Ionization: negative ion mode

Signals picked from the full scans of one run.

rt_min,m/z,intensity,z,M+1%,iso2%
5.72,132.869,9.1e0,-,-,-
5.72,708.079,7.9e0,-,-,-
5.73,663.265,3.6e1,-,-,-
5.73,509.106,2.5e1,-,-,-
5.73,102.947,1.9e1,-,-,-
5.74,736.085,5.6e1,-,-,-
5.74,691.092,3.5e1,-,-,-
5.74,223.056,2.9e1,-,-,-
5.74,168.837,1.9e1,-,-,-
5.74,462.098,1.6e1,-,-,-
5.74,145.932,1.2e1,-,-,-
5.75,521.330,4.1e1,-,-,-
5.75,367.102,3.9e1,-,-,-
5.75,134.871,1.6e1,-,-,-
5.76,736.099,5.3e1,-,-,-
5.76,677.139,3.7e1,-,-,-
5.76,647.270,2.0e1,-,-,-
5.76,604.286,1.2e1,-,-,-
5.76,160.839,1.0e1,-,-,-
5.77,746.309,1.5e1,-,-,-
5.77,183.018,1.4e1,-,-,-
5.77,664.262,1.3e1,-,-,-
5.77,174.834,1.2e1,-,-,-
5.78,115.918,1.8e1,-,-,-
5.78,789.278,1.7e1,-,-,-
5.78,763.308,4.3e1,-,-,-
5.78,780.287,1.1e1,-,-,-
5.79,726.055,1.4e1,-,-,-
5.79,777.288,1.4e1,-,-,-
5.80,125.874,1.4e1,-,-,-
5.80,840.292,1.0e1,-,-,-
5.82,102.951,2.2e1,-,-,-
5.83,103.920,1.2e1,-,-,-
5.83,523.345,3.1e1,-,-,-
5.83,223.054,1.8e1,-,-,-
5.83,577.313,1.4e1,-,-,-
5.83,100.927,8.0e0,-,-,-
5.84,465.091,2.0e1,-,-,-
5.85,464.103,5.4e1,-,-,-
5.86,170.831,2.4e1,-,-,-
5.86,178.979,8.7e0,-,-,-
5.87,102.946,2.4e1,-,-,-
5.87,179.105,1.5e1,-,-,-
5.87,554.093,8.1e0,-,-,-
5.88,521.327,4.2e1,-,-,-
5.89,136.867,1.0e1,-,-,-
5.89,134.989,1.3e1,-,-,-
5.90,145.931,8.1e0,-,-,-
5.92,206.970,1.0e1,-,-,-
5.93,125.875,1.5e1,-,-,-
5.93,217.866,7.6e0,-,-,-
5.94,522.334,1.8e1,-,-,-
5.94,174.830,1.4e1,-,-,-
5.94,572.228,1.2e1,-,-,-
5.94,162.845,8.3e0,-,-,-
5.95,197.804,9.1e0,-,-,-
5.96,589.264,3.8e1,-,-,-
5.96,571.253,2.5e1,-,-,-
5.97,573.271,4.6e1,-,-,-
5.97,592.016,1.7e1,-,-,-
5.98,574.265,2.8e1,-,-,-
5.98,565.003,2.8e1,-,-,-
5.98,572.041,2.1e1,-,-,-
5.98,168.834,2.1e1,-,-,-
5.98,580.976,1.1e1,-,-,-
5.99,560.079,1.5e1,-,-,-
5.99,478.587,1.1e1,-,-,-
6.00,529.019,5.4e1,-,-,-
6.00,1008.134,4.5e1,-,-,-
6.00,578.024,4.2e1,-,-,-
6.00,496.093,3.8e1,-,-,-
6.00,532.025,3.8e1,1,32,-
6.00,954.218,3.6e1,-,-,-
6.00,1094.380,3.5e1,-,-,-
6.00,691.956,3.3e1,-,-,-
6.00,152.894,2.6e1,-,-,-
6.00,476.622,2.4e1,-,-,-
6.00,609.966,2.0e1,-,-,-
6.00,567.007,1.8e1,-,-,-
6.00,662.986,1.0e1,-,-,-
6.00,704.979,8.1e0,-,-,-
6.00,556.064,5.4e1,-,-,-
6.00,977.197,3.5e1,-,-,-
6.00,587.037,1.8e1,-,-,-
6.00,643.004,1.2e1,-,-,-
6.00,160.846,9.8e0,-,-,-
6.01,975.212,4.7e1,-,-,-
6.01,170.834,3.8e1,-,-,-
6.01,617.257,3.1e1,-,-,-
6.01,168.838,2.6e1,-,-,-
6.01,1007.131,2.4e1,-,-,-
6.01,976.187,2.0e1,-,-,-
6.01,600.979,1.4e1,-,-,-
6.01,541.039,1.2e1,-,-,-
6.02,584.027,2.2e1,-,-,-
6.02,530.034,1.5e1,-,-,-
6.02,618.004,1.4e1,-,-,-
6.02,692.942,1.1e1,-,-,-
6.03,354.105,1.7e1,-,-,-
6.04,591.018,4.8e1,1,37,-
